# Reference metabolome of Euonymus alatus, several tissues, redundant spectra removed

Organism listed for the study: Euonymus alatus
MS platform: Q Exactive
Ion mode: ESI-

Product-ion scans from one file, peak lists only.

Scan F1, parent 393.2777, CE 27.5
70.9573:37 74.3364:29 96.9598:100 168.4012:40 352.2268:28

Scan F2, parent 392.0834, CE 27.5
59.0138:5 61.9883:100 71.0139:2 85.0297:1 101.0242:1 123.0450:1 167.0348:5

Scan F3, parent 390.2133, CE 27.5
56.6717:6 61.9883:100 89.2043:7 212.5487:7 280.0778:6

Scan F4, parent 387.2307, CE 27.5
59.0137:91 61.9882:100 75.9295:20 145.0885:21 151.0036:30 263.1734:25

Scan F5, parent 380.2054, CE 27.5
61.9883:100 380.2034:7

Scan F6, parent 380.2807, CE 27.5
59.0138:100 60.0170:1

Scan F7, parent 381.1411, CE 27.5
59.0137:2 59.9672:2 61.9881:5 74.9908:27 75.9623:3 91.0221:45 93.0013:12 118.1035:2 122.9875:2 129.0434:2 152.9955:2 159.0847:100 160.0862:6 161.0644:14 171.0522:2 179.8395:2 284.9803:2

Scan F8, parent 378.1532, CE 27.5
59.0137:3 61.9883:100 71.0137:5 101.9808:5 155.9913:3 177.0916:1 192.1155:5 193.1223:1 205.1235:3 220.1468:34 221.1544:58 222.1582:6 231.1744:2 236.1051:44 237.1095:4 275.1656:5 293.1754:11 305.1249:6 306.1304:3 321.0744:2 360.1424:8 378.1531:42

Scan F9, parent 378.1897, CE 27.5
61.9883:100 378.1889:4

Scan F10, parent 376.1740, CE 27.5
61.9883:100 376.1720:2

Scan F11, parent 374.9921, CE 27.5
59.0138:66 60.0171:1 61.9884:2 90.9715:1 132.9819:2 174.9924:27 201.0255:2 217.0029:100 218.0061:5 374.9926:6

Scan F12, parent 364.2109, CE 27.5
59.0137:2 61.9883:100 364.2118:3

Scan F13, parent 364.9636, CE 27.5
59.0138:3 61.9883:100 180.9415:8 206.9743:4 219.9774:1 220.9960:2 222.9520:74 223.9525:1 364.9608:2

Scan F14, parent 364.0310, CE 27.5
59.0137:18 61.9883:12 71.0136:5 121.0290:5 137.0245:15 144.1642:4 147.0451:5 165.0193:100 166.0222:8 301.0349:24 302.0394:5

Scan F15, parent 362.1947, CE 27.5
59.0138:2 61.9883:100 362.1976:2

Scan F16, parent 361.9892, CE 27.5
59.0138:6 61.9883:100 201.0247:1 204.0001:5 205.0009:1 217.0025:2 218.0061:3 219.9774:56 220.9785:1 220.9983:2 319.9801:1 361.9839:2

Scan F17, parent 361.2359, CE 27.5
59.0138:20 279.2328:100 280.2365:14 361.2356:18

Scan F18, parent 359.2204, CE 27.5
59.0138:24 233.2270:1 277.2172:100 278.2210:11 359.2205:18

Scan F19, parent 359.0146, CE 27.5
59.0138:81 60.0171:1 61.9883:2 132.9819:2 157.0359:3 174.9924:22 201.0254:24 202.0271:3 217.0029:100 218.0059:4 359.0150:4

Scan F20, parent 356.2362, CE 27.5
59.0137:47 61.9881:60 94.9808:36 99.9090:31 121.0295:100 142.1710:31 161.0264:30

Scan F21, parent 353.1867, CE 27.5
59.0137:8 61.9883:7 133.1206:4 171.1021:16 191.0559:24 204.9656:4 232.7706:4 277.2173:23 295.2279:33 353.1861:100

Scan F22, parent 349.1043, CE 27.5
59.0138:100 71.0138:79 73.0295:19 73.0406:19 85.0296:21 89.0245:55 101.0245:48 102.9860:55 113.0245:29 119.0350:29 139.0514:31 147.0451:16 161.0457:19 164.0715:29 183.1025:14 189.1133:63 233.0930:18 243.1144:14 287.1036:53 303.0987:30 331.0931:39 349.1031:70

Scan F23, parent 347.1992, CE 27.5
53.9476:37 59.0136:51 61.9883:56 114.9892:46 311.2219:100 326.9017:39

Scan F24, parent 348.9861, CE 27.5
61.9883:100 162.9847:2 206.9744:69 207.9753:6

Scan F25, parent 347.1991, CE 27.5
51.0124:36 59.0137:48 61.9884:69 71.0138:41 91.8851:32 144.0254:32 171.1022:40 202.8449:31 261.1814:31 302.8121:35 311.2220:100 343.9157:31

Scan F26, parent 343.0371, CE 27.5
59.0138:90 157.0356:8 159.0149:2 201.0255:100 202.0271:9 343.0373:2

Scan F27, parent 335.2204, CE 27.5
59.0138:45 99.0064:16 183.0302:9 253.2172:100 254.2208:7 289.8254:5 309.8354:5 335.2207:77

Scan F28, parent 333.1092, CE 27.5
92.0507:7 122.0611:20 138.0562:16 140.0714:11 166.0513:13 172.1131:8 184.1125:14 202.1235:12 212.0587:7 216.1041:11 217.0747:37 231.0899:19 241.0981:25 246.1134:74 247.1169:8 253.0968:12 259.1082:20 271.1089:100 272.1150:12 289.1195:27 315.0993:11 333.1081:52

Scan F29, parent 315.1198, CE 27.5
73.0407:9 82.0299:12 83.0139:8 84.0090:11 96.0455:22 98.0247:12 112.0404:19 122.0251:7 130.0874:100 143.1190:81 151.0038:9 153.0558:9 156.0302:12 166.0145:22 184.0248:9 187.1086:11 209.1295:30 253.1192:50 269.1142:44 271.1306:12 297.1089:30 315.1180:70

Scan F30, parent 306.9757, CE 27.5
61.9883:100 161.9897:1 164.9639:65 165.9648:4 206.9744:26 207.9752:2 306.9753:19

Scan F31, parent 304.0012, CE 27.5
59.0138:3 61.9883:100 161.0119:1 161.9894:21 162.9904:1 204.0001:4 304.0007:12

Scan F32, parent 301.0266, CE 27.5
59.0138:99 115.0252:14 117.0044:8 157.0354:2 159.0150:100 160.0161:7 201.0254:23 202.0277:2 217.0050:1 259.0158:4 301.0265:42

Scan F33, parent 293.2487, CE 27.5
58.9273:1 59.0136:2 61.9882:1 71.0138:2 72.9930:1 79.0005:1 79.9572:1 94.9280:1 96.9601:43 136.0892:2 177.0921:1 192.1153:2 193.1596:4 196.0831:1 207.1392:1 220.1461:7 221.1543:12 222.1568:1 236.1050:9 248.3126:1 249.1855:1 293.2484:100

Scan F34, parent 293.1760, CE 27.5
71.0138:9 127.0768:1 148.0528:1 164.0844:2 177.0922:6 192.1155:7 205.1232:9 207.1387:1 218.0952:2 220.1468:51 221.1545:100 222.1580:7 236.1052:71 237.1092:5 293.1763:8

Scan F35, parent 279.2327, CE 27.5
279.2329:100

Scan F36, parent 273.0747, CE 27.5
71.0141:50 79.8868:41 80.9166:100 83.0139:66 111.0089:98 112.0406:73 138.0581:42 149.9063:50 168.0472:54 233.2109:48 237.9860:42 260.1867:43

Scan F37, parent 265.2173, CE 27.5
59.0136:1 71.0947:1 96.9601:12 265.2171:100

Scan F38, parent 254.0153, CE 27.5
61.9883:100 74.9911:2 87.0090:5 101.8751:2 167.0369:6 183.9563:2 200.1515:2 210.0770:3

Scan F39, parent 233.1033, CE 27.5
59.0138:3 74.9907:9 91.0221:1 93.0014:2 118.9623:2 134.9940:8 136.9728:2 143.0533:1 149.0096:73 150.0092:3 159.0844:2 161.0640:3 215.0560:1 217.0720:100 218.0734:6 233.1033:95

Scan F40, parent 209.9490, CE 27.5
61.9883:100 124.0403:1 209.9490:25

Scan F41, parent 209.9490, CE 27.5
59.0138:3 61.9883:100 94.0297:1 124.0404:4 209.9490:27

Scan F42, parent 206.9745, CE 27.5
61.9883:100 162.9847:1 206.9744:6

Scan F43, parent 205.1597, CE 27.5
69.4815:2 189.1283:2 205.1597:100

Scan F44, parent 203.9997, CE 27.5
59.0138:5 60.0171:2 61.9883:100

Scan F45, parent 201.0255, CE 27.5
59.0138:100 157.0357:6 159.0152:2 201.0257:11

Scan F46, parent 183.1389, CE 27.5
139.0019:1 183.1389:100

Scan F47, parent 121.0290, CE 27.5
57.0915:4 94.0300:13 95.0142:5 95.1863:5 98.1985:8 115.7781:4 121.0295:100

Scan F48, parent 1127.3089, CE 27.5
85.0295:3 95.0139:1 113.0245:2 121.0295:10 151.0038:3 199.0400:2 227.0343:2 243.0299:4 249.0612:3 255.0302:2 271.0246:47 272.0283:2 299.0195:92 300.0261:17 301.0349:8 371.0980:23 372.1014:1 446.0851:33 447.0904:4 609.1467:4 755.2036:100 756.2072:13

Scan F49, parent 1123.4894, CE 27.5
78.9591:63 96.9696:5 152.9958:68 171.0064:21 227.0328:4 245.0430:88 246.0471:1 253.2173:45 254.2212:3 302.0058:1 481.2571:100 482.2606:8 795.2191:2 1123.4908:22

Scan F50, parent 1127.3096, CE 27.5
113.0245:2 121.0295:9 151.0036:7 227.0349:10 243.0293:3 249.0615:6 255.0297:26 271.0246:33 283.0247:13 284.0324:26 285.0401:22 299.0196:49 300.0269:21 301.0350:25 371.0979:16 446.0852:17 447.0922:8 593.1511:16 609.1458:54 610.1486:5 755.2036:100 756.2067:11

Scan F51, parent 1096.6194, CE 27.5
78.9591:12 102.1028:1 125.0250:2 152.9956:7 168.0437:2 277.2173:58 278.2206:41 279.2230:10 280.2243:3 431.2172:3 502.2935:47 503.2971:31 504.2991:21 505.3047:10 579.3048:100 580.3085:9 635.4704:2 703.4371:2

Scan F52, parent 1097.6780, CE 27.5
78.9591:6 80.9652:3 152.9962:1 168.0435:1 225.0073:1 242.0797:3 279.2328:100 280.2361:5 504.3096:73 505.3130:6 577.2689:5 578.2715:4 578.3489:2

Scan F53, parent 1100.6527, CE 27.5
78.9591:14 87.0086:2 134.0268:2 152.9957:7 168.0440:2 213.9706:2 242.0803:2 279.2330:70 280.2364:37 281.2391:14 282.2401:3 433.2336:4 504.3097:46 505.3132:28 506.3157:17 507.3177:8 542.0854:2 580.2731:3 581.3217:100 582.3230:8

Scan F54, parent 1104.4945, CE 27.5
78.9591:2 279.2332:7 452.1494:2 476.2770:2 481.1510:6 493.1518:1 495.1677:12 496.1718:2 508.1725:1 512.1342:1 535.1619:2 536.1702:3 540.1665:3 551.1938:37 552.1975:6 554.1786:1 572.1562:4 586.1710:3 595.1853:1 627.2095:100 628.2119:17 1104.4910:2

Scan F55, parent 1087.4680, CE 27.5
78.9590:11 110.9853:5 167.0110:2 185.0219:5 277.2170:100 278.2206:5 445.2360:30 446.2385:2 809.2469:1 919.4524:3 1087.4677:26

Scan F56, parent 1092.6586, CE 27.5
78.9590:6 152.9959:2 168.0426:1 224.0687:1 242.0802:2 277.2175:5 279.2328:100 280.2365:5 504.3097:86 505.3143:4 578.3450:2 616.6003:1

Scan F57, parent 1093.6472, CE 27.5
78.9590:8 152.9957:1 168.0429:2 224.0694:1 242.0798:3 277.2170:100 278.2205:5 502.2939:94 503.2975:7 576.3309:3

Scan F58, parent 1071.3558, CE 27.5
107.0139:1 108.0217:1 151.0035:4 178.9988:2 226.0268:1 227.0349:2 243.0297:7 254.0225:1 255.0297:19 256.0330:1 271.0246:45 272.0292:4 299.0192:2 300.0273:89 301.0331:10 302.0347:1 595.1299:100 596.1335:10 597.1360:1

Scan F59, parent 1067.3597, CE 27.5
85.0295:3 113.0244:3 119.0503:5 138.0686:6 147.0452:3 153.0921:16 163.0404:3 195.0814:16 223.1127:5 225.1495:23 227.0349:30 255.0298:54 256.0350:5 284.0325:77 285.0396:21 369.1918:22 387.2020:6 429.2129:39 430.2151:4 473.1452:23 593.1509:100 594.1552:9

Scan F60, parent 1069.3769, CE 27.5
85.0296:4 101.0243:5 113.0246:4 139.0765:2 155.1078:8 161.0457:3 227.0348:8 227.1653:14 255.0298:38 256.0337:3 283.0247:75 284.0317:19 285.0404:35 371.2072:6 389.2178:8 430.0902:22 431.1007:4 431.2284:39 432.2300:2 447.0930:36 593.1511:100 594.1547:10
